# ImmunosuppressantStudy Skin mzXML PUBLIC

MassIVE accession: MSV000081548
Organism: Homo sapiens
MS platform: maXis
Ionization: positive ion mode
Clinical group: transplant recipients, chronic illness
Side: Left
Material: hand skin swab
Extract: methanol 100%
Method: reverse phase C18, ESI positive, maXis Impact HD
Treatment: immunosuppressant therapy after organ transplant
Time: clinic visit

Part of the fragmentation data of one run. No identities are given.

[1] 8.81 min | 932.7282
89.0592 2
133.0866 5
177.1116 3
223.0416 1
363.2110 1
413.3995 1
439.3778 1
478.3870 1
479.3705 100
480.3738 17
481.3736 1
929.6733 2
930.6687 2
932.7422 15

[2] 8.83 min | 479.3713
93.0707 6
97.0603 6
99.0446 6
101.0612 7
112.0504 8
119.0844 12
133.1020 21
147.0898 6
155.1039 6
159.0782 6
165.0562 11
171.1416 7
191.0661 8
209.0463 8
209.0924 7
221.1010 7
225.0449 7
251.1358 7
256.2598 6
258.2674 7
261.0496 7
267.1001 7
281.1726 7
312.2966 6
355.0691 7
458.3514 7
476.3836 8
479.3668 100

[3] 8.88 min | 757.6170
87.0447 3
89.0328 1
89.0614 3
133.0866 3
142.1016 1
177.1111 3
215.1480 1
221.1390 2
265.1938 1
311.3234 1
313.1642 3
345.2067 2
401.2318 2
403.2493 2
411.3616 1
429.2646 2
431.2759 1
445.2043 2
447.2785 1
499.2652 1
501.2824 4
503.2975 2
617.4698 2
685.5052 2
755.5062 4
755.5503 2
755.5627 2
757.6157 100

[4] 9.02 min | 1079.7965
215.0157 5
317.1734 1
327.1427 14
328.1473 2
439.2674 25
439.3428 1
440.2695 7
441.2747 2
549.4175 1
551.3929 100
552.3959 26
553.3997 6
554.4019 1
601.4462 2

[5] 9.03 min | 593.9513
80.0529 6
117.0884 7
123.0777 8
125.0960 6
133.1001 8
139.1093 10
149.0992 6
151.1132 16
153.0910 8
167.1061 31
175.1117 6
177.0917 16
183.1025 11
195.1015 49
196.1052 7
199.1692 21
213.1130 6
217.1573 6
259.1688 6
277.1788 13
295.1908 10
309.3250 9
310.3105 36
311.3143 15
327.3336 14
469.3240 7
591.4608 20
593.9537 100

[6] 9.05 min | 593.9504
121.0985 13
145.1023 8
149.0959 9
151.1120 10
153.0900 12
165.0922 12
167.1059 22
175.1438 8
177.0884 8
183.1009 36
185.1377 8
195.1014 47
209.1132 8
213.1128 19
259.1696 7
277.1779 16
293.1705 11
295.1903 14
305.1747 9
309.3228 13
310.3099 38
311.3209 9
539.4194 8
563.3755 11
591.4556 17
592.3401 8
592.4317 13
593.9507 100

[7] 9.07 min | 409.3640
93.0763 15
95.0853 20
97.0654 15
107.0476 14
107.0828 14
121.0977 23
123.1176 18
133.0997 27
149.1285 22
151.1480 18
155.0848 14
157.1005 27
173.1280 27
177.1638 31
181.0807 14
186.1376 14
187.1061 17
213.1593 25
223.0979 15
229.1619 19
278.1182 19
298.3466 21
325.1727 15
351.1653 21
351.1914 26
372.9435 15
393.3434 16
409.3654 100

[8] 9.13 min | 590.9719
95.0852 8
111.0420 15
155.1429 8
161.0925 6
171.1764 6
217.1215 7
217.1536 7
227.2002 12
249.1135 8
263.1602 34
264.1577 10
277.1421 25
279.1615 8
291.1604 7
305.1736 100
306.1766 11
307.1906 13
310.3127 10
313.2626 7
327.3390 8
328.1641 7
389.2514 9
395.3653 7
430.2885 8
505.3386 7
553.4679 7
563.3784 7
589.4430 73

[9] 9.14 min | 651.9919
101.0674 7
205.1201 6
211.0951 20
227.1316 8
247.1310 9
254.2936 6
283.2616 11
311.3288 8
369.3808 6
371.2447 6
372.2486 8
389.2513 6
393.2293 13
394.2298 6
399.2080 6
411.3611 9
412.3647 7
429.2837 7
439.3748 14
461.3593 7
505.3419 11
563.3743 10
581.4525 7
622.4175 7
649.3615 7
649.4641 100
650.4683 34
651.9915 89

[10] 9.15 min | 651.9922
117.0905 5
123.0805 4
125.0989 4
133.0859 4
137.0961 4
167.1055 4
211.0963 11
253.2880 5
311.3304 5
371.2404 8
390.2457 4
393.2222 10
429.2833 4
439.3784 7
441.3255 4
505.3487 7
506.3439 5
561.4202 5
563.3713 4
621.4142 9
623.5266 4
648.4844 4
648.9384 5
649.1063 5
649.4647 62
650.4183 4
650.4670 29
651.9922 100

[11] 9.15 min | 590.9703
85.1005 13
119.0885 15
133.0950 13
166.0896 13
181.0835 19
227.2018 32
255.2278 18
263.1616 39
264.1598 23
277.1405 22
293.1309 13
305.1728 75
306.1749 34
310.3065 16
321.1988 14
331.2039 15
337.0398 16
352.2820 14
363.1707 13
396.3395 15
396.3726 15
431.2896 18
468.3383 14
545.3806 16
563.3803 19
588.4295 27
589.3220 16
589.4402 100

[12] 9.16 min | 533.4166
121.0991 5
133.0941 3
145.1012 3
147.1174 5
149.0960 4
157.0536 3
159.0841 4
169.1020 2
178.1716 3
180.1093 3
181.0969 2
187.1162 2
189.1245 3
195.1113 2
202.1388 3
223.0890 5
225.1288 3
249.1487 6
250.1488 3
265.1287 3
282.2483 3
282.2750 4
429.3632 3
515.3293 3
519.3198 2
531.3636 2
531.4118 5
533.4169 100

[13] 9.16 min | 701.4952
97.1050 5
123.0787 6
149.0561 7
155.1403 6
177.1117 8
249.1478 7
263.1285 6
279.1187 7
309.2792 8
347.2150 7
359.2125 5
379.2495 5
389.2286 6
401.2241 7
415.2089 12
416.2112 5
417.2225 36
418.2262 6
430.2632 5
447.2684 9
505.3824 6
643.4478 6
645.4429 5
698.4599 7
699.3939 5
699.4791 27
699.9896 5
701.4943 100

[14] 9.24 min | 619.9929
107.0874 16
123.1011 13
149.1048 13
177.1129 13
211.1535 13
227.1937 14
233.1773 29
269.2471 16
283.2638 26
291.1574 16
295.1501 15
305.1766 18
307.1886 100
319.1872 18
333.2050 13
334.2094 12
373.2520 14
395.3633 14
429.2804 13
434.9737 12
457.9721 13
461.3677 15
487.3266 12
540.0100 18
558.0145 12
564.3595 12
617.4744 51
618.4603 28

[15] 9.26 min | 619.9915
87.0521 10
117.0899 14
121.0985 10
138.1343 10
149.1009 9
151.1079 11
167.1024 13
273.1656 22
291.2180 12
305.1715 24
307.1881 100
308.1935 27
309.2006 14
309.2825 13
318.1803 21
321.2061 12
333.2026 20
363.2121 10
419.2193 10
447.2843 11
477.9928 19
539.4260 10
582.4984 15
616.4733 12
617.4427 32
617.4775 34
617.9194 10
618.4733 12

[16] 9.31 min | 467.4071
105.0569 5
137.0623 4
175.1097 5
179.1024 4
207.0930 5
213.9727 4
217.1098 4
219.1038 4
223.0970 5
235.0991 4
236.1379 3
237.1073 3
287.0130 5
287.1758 5
288.1769 4
347.1945 4
349.1960 5
359.2127 5
465.4307 3
467.4084 100

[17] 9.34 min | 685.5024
109.1015 4
163.1101 12
167.1131 7
183.1035 4
209.1127 8
249.1089 12
315.1504 6
351.2895 4
359.0330 6
373.1945 4
374.2070 4
377.2300 6
385.2357 7
399.2159 5
401.2311 100
401.3163 4
402.2353 21
403.2370 8
409.2579 4
429.2644 4
431.2348 4
431.2748 15
543.3597 5
651.4935 4
651.9998 4
652.4960 6
683.4791 15
685.4984 58

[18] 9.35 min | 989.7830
86.1036 2
113.1218 2
135.1064 2
195.1036 2
219.1507 2
221.1407 2
253.2864 2
254.2668 2
254.2945 2
270.2808 2
305.1658 2
313.3359 2
332.1994 2
369.3767 3
370.3863 2
381.1928 2
535.3127 2
545.3763 2
601.4393 2
687.4800 2
930.5880 2
943.7195 2
985.8492 2
986.6453 2
986.7200 4
986.8400 3
987.7078 5
989.7845 100

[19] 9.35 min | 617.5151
97.1020 15
133.0855 15
140.1528 9
177.1220 9
183.2095 10
193.0827 13
227.2004 53
228.2072 15
253.2852 17
255.1638 10
283.2403 14
305.1751 11
307.1867 100
308.1938 28
317.1741 15
319.1864 28
333.2032 12
341.3036 12
347.2181 13
371.2389 10
373.2561 18
394.2027 10
429.2807 12
431.3040 12
539.4269 10
563.3845 10
615.4580 28
615.5665 16

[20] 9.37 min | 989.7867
115.1069 2
123.0397 2
153.2026 2
163.0784 2
175.1357 2
193.1175 2
209.1219 2
253.2908 2
312.3402 2
369.3719 4
397.1668 1
453.1615 1
479.2643 2
505.3838 1
563.4321 2
571.4373 2
629.4762 2
691.4783 2
769.5666 1
772.5629 2
815.5623 2
985.8254 2
986.6976 3
986.7489 2
986.8271 2
987.6558 6
987.7053 5
989.7905 100

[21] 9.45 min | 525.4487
87.0391 1
117.0802 1
135.1197 1
169.0230 1
184.0703 1
195.1169 1
196.1419 2
201.0833 1
217.1195 2
231.1741 1
237.1069 1
256.2418 1
262.1022 1
284.2683 1
292.1651 1
293.0593 1
333.1667 1
337.1604 1
353.1893 1
466.2398 1
507.2529 1
522.4512 1
522.5903 4
523.2733 1
523.4298 4
523.5944 3
525.4476 100

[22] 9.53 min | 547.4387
217.1213 3
263.1640 100
264.1667 13
265.1686 3
547.4380 18

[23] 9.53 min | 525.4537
77.0356 8
81.0723 8
95.0877 8
103.0750 8
119.0919 10
130.1605 10
135.1140 8
149.1379 9
181.0800 9
181.1229 8
187.1461 8
189.0525 7
199.1340 8
210.0892 6
218.1313 8
227.2059 9
256.2190 8
267.1278 5
301.1622 7
522.6088 29
523.2889 13
523.4389 100
523.6026 23
525.4548 48

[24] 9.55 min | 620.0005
85.1020 18
117.0912 68
175.1321 18
227.2032 24
233.1781 23
253.2914 23
255.1595 28
305.1771 100
306.1791 32
311.3354 38
331.2095 21
347.2253 27
348.2259 22
369.3774 76
371.2419 30
373.2595 18
389.2564 26
429.2851 49
447.2970 47
469.3588 23
497.3853 19
540.0083 19
563.3850 40
565.4769 19
597.4705 21
617.4767 73
617.9437 19
618.4807 52

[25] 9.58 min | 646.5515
85.1039 39
117.0939 73
127.1521 31
141.1683 16
155.1819 17
175.1358 38
183.2150 23
197.2318 18
233.1797 34
253.2949 47
311.3383 38
317.1816 41
318.1816 30
333.2086 20
359.2265 31
360.2359 21
361.2436 100
363.2247 27
369.3784 44
427.4229 16
429.2904 39
431.3092 16
505.3427 25
511.4119 21
553.4567 16
621.4295 40
643.5023 39
644.5061 26

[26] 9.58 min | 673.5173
151.1150 6
179.1183 5
183.1385 5
221.1554 5
227.2058 69
228.2075 8
253.1409 5
283.2695 8
284.2772 5
319.2358 6
331.1577 5
333.1764 25
335.1858 5
341.2143 6
359.2278 5
361.2080 9
361.2442 18
362.2486 8
363.2257 6
385.2393 5
389.2382 18
390.2451 6
391.2538 7
670.4772 5
670.5278 6
670.9798 11
671.5095 29
673.5172 100

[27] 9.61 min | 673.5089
117.0936 9
199.1714 9
221.1399 11
227.2046 100
228.2104 28
283.2702 11
289.1672 11
331.1582 11
333.1719 41
334.1864 14
335.1916 13
341.1775 10
345.2542 9
359.2215 16
361.2040 17
361.2426 28
362.2475 17
363.2211 30
385.2412 21
386.2433 28
387.2151 10
389.2386 20
391.2543 15
535.4492 39
536.4471 17
606.5016 9
671.5352 20
673.5118 100

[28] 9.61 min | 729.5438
117.0936 9
133.0881 7
143.0820 7
163.0760 9
163.1142 10
175.1377 7
179.1258 7
205.1386 7
269.2524 8
283.2680 10
347.2261 7
391.2110 7
401.2390 13
403.2461 12
415.2215 10
417.2328 57
418.2329 30
429.2711 9
431.2888 9
443.2502 7
445.3023 7
447.2795 12
473.2852 10
557.5035 9
652.0157 9
726.5541 10
727.5775 35
729.5436 100

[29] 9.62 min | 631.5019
114.0983 9
179.0733 8
207.1028 7
227.2069 9
283.2689 14
291.1982 10
307.1941 35
309.2834 8
317.1802 14
319.1942 100
320.1972 34
321.2124 8
321.3809 8
333.2775 8
339.0464 8
345.2102 20
346.2108 8
347.2266 17
348.1976 8
348.2321 9
351.3141 10
373.2498 9
375.2626 9
561.4597 26
628.4620 8
628.5276 11
629.4822 17
631.4986 33

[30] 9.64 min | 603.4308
119.0858 3
121.1001 3
127.0423 3
147.1277 3
161.1451 3
169.1212 3
179.1430 3
183.1069 3
190.0183 3
227.2019 5
233.2074 3
261.1496 30
262.1566 7
263.1639 18
264.1654 6
282.2957 3
283.2600 3
335.1606 3
340.1851 3
345.2045 3
347.2234 100
348.2282 24
349.1654 3
349.2307 3
462.3606 3
535.4378 19
536.4401 3
601.4840 11

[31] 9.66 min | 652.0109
117.0938 1
141.1666 1
199.1742 2
227.2079 2
253.2960 2
311.3387 3
313.2032 1
369.3842 5
370.3901 1
371.2504 2
373.2665 2
389.2635 1
429.2962 2
431.3134 3
481.4048 1
483.3790 2
487.3361 3
489.3424 1
497.3990 2
525.4146 1
563.3923 1
565.4959 1
621.4349 3
622.4433 1
622.4802 2
649.5157 3
649.9496 1
652.0115 100

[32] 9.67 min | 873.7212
117.0779 1
117.0933 2
147.1226 2
149.0930 1
157.1255 2
193.1220 2
225.1372 1
235.1430 2
235.1827 2
254.3030 2
261.1145 2
283.2723 5
284.2775 2
291.2383 2
299.2055 2
307.2760 3
487.3271 2
493.2619 1
615.4444 1
697.6929 2
813.5997 2
853.7762 2
869.6608 2
869.7222 2
870.6480 3
870.6917 4
871.6735 6
873.7241 100

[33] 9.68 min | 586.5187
291.2070 1
331.2362 2
583.3821 1
583.5108 100
583.6908 1
584.5142 85
586.5193 6

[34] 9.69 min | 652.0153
127.1514 1
151.1145 1
169.2042 1
253.2995 2
283.2707 1
311.3429 2
312.3420 1
313.2083 2
369.3821 3
370.3867 2
371.2498 2
387.2477 1
389.2609 2
429.2961 1
431.3061 1
497.4026 1
505.3587 1
525.4301 2
553.4617 2
563.4008 2
621.4412 3
622.4852 1
622.9976 1
641.5459 1
652.0148 100

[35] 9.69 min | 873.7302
85.1039 1
87.0495 2
117.0964 1
123.1184 1
127.1482 1
183.2185 1
215.1524 1
215.1826 2
219.0078 1
253.2934 1
255.2756 1
265.1120 1
283.2670 1
293.1855 1
307.2701 1
312.3365 2
320.2007 1
353.2519 1
370.3664 1
379.2129 1
381.2050 1
651.0004 1
869.6505 2
869.6870 2
870.6786 3
870.7781 1
871.6777 3
873.7298 100

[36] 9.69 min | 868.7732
85.1049 39
87.0470 20
97.1045 28
111.1205 19
113.1357 24
117.0942 43
125.1358 27
127.1529 33
141.1702 16
159.1424 23
169.1999 41
175.1385 17
183.2179 29
197.2318 54
227.2074 50
253.2970 45
255.2431 33
309.2999 17
311.3419 83
312.3447 21
369.3861 100
370.3886 41
427.4270 16
585.3593 20
587.3638 20
851.7518 27
864.7006 19
868.7679 56

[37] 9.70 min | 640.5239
85.1040 8
89.0640 10
123.0850 11
133.1034 12
177.0956 10
179.1139 11
183.1095 29
195.1064 33
209.2346 8
283.2720 20
284.2766 10
295.1966 20
301.1527 14
302.1441 8
310.2951 9
311.3055 30
317.1828 100
318.1845 12
347.2296 11
359.2294 14
429.2929 9
443.3052 12
488.3484 9
565.4995 9
637.5575 27
637.6272 12
638.5032 9
640.5314 8

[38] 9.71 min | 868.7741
85.1043 17
111.1220 15
113.1403 20
117.0936 56
118.0993 17
127.1536 15
128.1540 17
141.1707 20
155.1850 16
169.2011 24
175.1390 14
183.2162 22
184.2182 17
195.2150 19
197.2352 27
211.2496 15
227.2080 24
253.2968 100
254.3029 20
311.3411 77
312.3400 18
369.3853 68
370.3895 16
427.4333 16
851.7448 16
866.1298 16
866.6833 18
868.7732 47

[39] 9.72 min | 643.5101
117.0931 7
127.0943 5
149.1001 6
153.0971 5
155.1846 5
170.2065 6
175.1396 14
217.1129 5
251.1945 8
253.2534 5
253.2911 6
301.1489 15
303.1690 7
305.1848 6
312.3491 6
317.1827 100
318.1858 27
319.1860 6
333.2128 6
345.2121 12
347.2368 8
357.2116 9
360.2335 5
369.3849 6
373.2565 5
641.4473 5
641.5453 5
643.5132 52

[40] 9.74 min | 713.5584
93.0742 4
151.1164 7
175.1189 4
241.1970 4
249.1531 6
251.2066 4
255.1311 4
283.1703 4
303.2054 4
317.2104 5
343.2419 6
349.2413 5
361.2458 7
375.2362 5
399.2264 6
401.2454 100
401.2964 4
402.2484 30
403.2575 15
431.2912 20
514.4550 5
557.4944 4
561.4721 7
591.5005 4
710.4831 4
710.5640 9
711.5415 8
713.5572 95

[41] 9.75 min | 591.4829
97.0702 4
99.0838 5
119.0888 5
234.1236 4
237.0918 4
239.1559 5
249.1577 4
255.2381 5
263.1389 4
263.9601 4
281.1464 4
282.2929 4
283.2373 4
283.2748 6
291.2080 7
311.3272 7
333.2506 4
390.2494 4
409.3011 7
417.3906 4
425.2389 5
438.3067 4
507.1277 4
572.4713 4
588.5739 4
589.4036 5
589.4911 4
591.4816 100

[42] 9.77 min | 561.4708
79.0558 4
81.0747 4
83.0900 4
109.0998 3
113.0666 3
123.0492 4
133.0888 4
176.1138 4
181.1022 3
183.1870 3
193.0900 4
196.1078 4
219.0914 3
227.2107 7
228.2154 4
233.0431 5
239.1045 4
263.1707 100
264.1746 19
267.1307 4
273.1927 4
277.1901 4
297.1385 3
377.2472 4
515.3384 3
559.4076 11
559.5390 8
561.4686 14

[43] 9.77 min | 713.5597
99.0878 7
117.0914 7
153.1044 8
175.1558 8
189.1183 7
190.1275 6
196.1051 9
221.1589 8
229.1730 7
251.1704 8
266.0349 7
283.2809 8
311.3064 9
361.2475 10
375.2337 7
399.2293 30
401.2461 100
402.2480 36
403.2568 10
427.2590 8
429.2719 17
431.2935 27
594.9393 8
601.4760 7
622.9938 11
710.5173 7
711.5555 21
713.5580 79

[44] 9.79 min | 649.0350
85.1050 44
113.1348 28
117.0950 44
175.1394 28
197.2312 32
233.1805 43
253.2964 42
255.2379 95
256.2437 34
269.2990 29
273.1791 29
307.1978 43
308.2071 29
311.3406 60
369.3853 45
371.2538 27
373.2706 32
389.2610 35
429.2928 40
431.3139 46
487.3385 29
505.3530 33
507.4527 28
509.4353 28
545.3828 40
621.4344 77
646.4873 28
647.5035 100

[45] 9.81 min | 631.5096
121.1134 3
123.0448 6
135.1174 4
165.1248 4
177.0946 5
195.1151 4
227.2087 12
233.0798 5
255.2392 13
283.2720 9
293.1798 6
295.9330 4
301.1951 5
305.1837 5
312.1269 4
317.1808 7
319.1940 14
331.2545 4
333.2146 7
345.2472 6
347.2303 100
348.2335 15
349.2378 5
628.5105 4
629.3904 4
629.4932 6
629.5807 9
631.5048 26

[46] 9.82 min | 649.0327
85.1043 40
117.0975 39
169.1996 28
175.1388 24
183.2175 35
195.1077 41
253.2955 31
255.2370 100
277.1920 20
307.1969 28
308.2014 39
311.3387 54
312.3369 25
319.2016 22
369.3826 41
389.2644 23
429.2972 38
431.3065 44
487.3340 19
497.3966 22
563.3956 25
621.4348 42
622.4426 24
622.9944 35
623.5426 20
624.5463 23
647.4465 24
647.5044 62

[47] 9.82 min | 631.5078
97.0684 2
137.0531 2
199.1714 4
213.1525 3
225.0452 2
227.2106 4
237.1171 2
239.1361 6
255.2377 4
283.2707 5
300.0699 3
311.1204 3
317.1813 6
319.1957 14
320.2012 4
345.2476 8
347.2290 100
347.3456 2
348.1881 3
348.2304 24
349.2347 3
405.2300 2
412.3729 3
466.5396 3
628.5075 3
628.9419 3
629.4979 7
631.5120 31

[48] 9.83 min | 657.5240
109.1065 6
123.0846 5
129.0748 4
197.0805 4
225.0064 5
239.1330 4
255.2417 8
309.2900 6
315.1673 6
317.1808 100
318.1862 13
336.7647 4
343.1953 7
344.2325 7
345.2136 12
347.2264 9
348.2317 8
359.2303 4
361.2460 43
362.2437 5
371.2240 6
373.2448 11
622.4933 9
622.9910 8
655.4501 4
655.5245 9
655.6006 7
657.5250 23

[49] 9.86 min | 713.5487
109.0647 2
121.1070 2
123.0462 2
139.0752 2
153.0917 2
206.0954 2
257.2113 3
317.1825 5
373.2065 2
375.2239 4
379.2573 3
385.2173 2
399.2273 3
401.2383 100
402.2405 22
403.2469 5
427.2491 3
429.2690 5
429.3011 3
430.2742 3
431.2858 6
432.2910 3
576.4518 2
577.0496 2
643.5557 2
711.5364 7
711.8178 2
713.5455 42

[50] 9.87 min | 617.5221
99.0800 29
111.1176 37
113.1353 67
117.0920 100
125.1345 28
141.1617 66
149.1029 30
175.1355 93
233.1776 67
253.2915 72
261.1508 31
311.3345 57
315.2192 28
331.2128 41
331.2214 32
369.3770 50
371.2423 44
373.2567 46
427.2684 39
429.2908 62
431.3062 44
448.3129 41
487.3287 89
553.4465 38
563.3825 31
565.4928 31
615.4888 37
615.5807 29

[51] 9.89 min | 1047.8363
99.0833 4
127.0804 5
127.1523 4
145.0856 4
155.1852 4
177.1203 4
209.1207 4
216.1509 3
233.1761 6
291.2172 4
312.3174 3
315.2422 4
385.1849 5
395.1644 4
526.8741 4
622.4809 4
639.5043 5
650.8647 3
737.5020 3
930.6589 3
935.9518 4
1018.2211 4
1043.7747 4
1043.8777 3
1044.7286 8
1045.2236 4
1045.7433 5
1047.8378 100

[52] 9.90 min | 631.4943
109.1024 4
138.1362 2
209.0558 2
209.0828 15
210.0871 4
226.9608 2
253.1499 3
255.2361 4
267.1228 4
275.1392 3
283.2673 4
284.2690 3
289.9422 2
299.0530 3
303.1965 2
307.2727 3
317.1734 4
319.1900 5
329.1616 3
345.2443 4
347.2240 100
348.2276 21
358.0857 2
397.2219 2
444.2778 2
628.7707 2
629.4821 6
631.4938 19

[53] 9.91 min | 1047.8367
116.0867 4
143.1071 4
158.9608 4
200.1224 3
226.9428 4
229.1381 4
233.1893 6
235.1243 4
247.1687 3
253.2846 4
254.2971 4
256.1855 4
262.1710 3
267.0556 3
283.2725 4
312.3316 7
370.3857 4
371.2536 3
385.2510 3
435.2574 3
594.8563 4
1023.7258 3
1043.7687 3
1044.9056 6
1045.1200 4
1045.5366 4
1045.7656 9
1047.8397 100

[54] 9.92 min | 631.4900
117.0940 3
139.0730 3
161.0908 5
199.1669 3
201.0516 3
209.0792 37
210.0876 3
250.0839 3
269.2580 3
277.1445 4
312.9846 3
317.0387 3
317.1743 4
317.8749 4
319.1916 8
320.1901 6
321.2473 3
325.1677 3
347.2216 100
348.2232 20
349.1441 3
409.2151 4
427.2312 3
475.2318 3
582.3721 3
629.4795 6
629.5563 3
631.4908 19
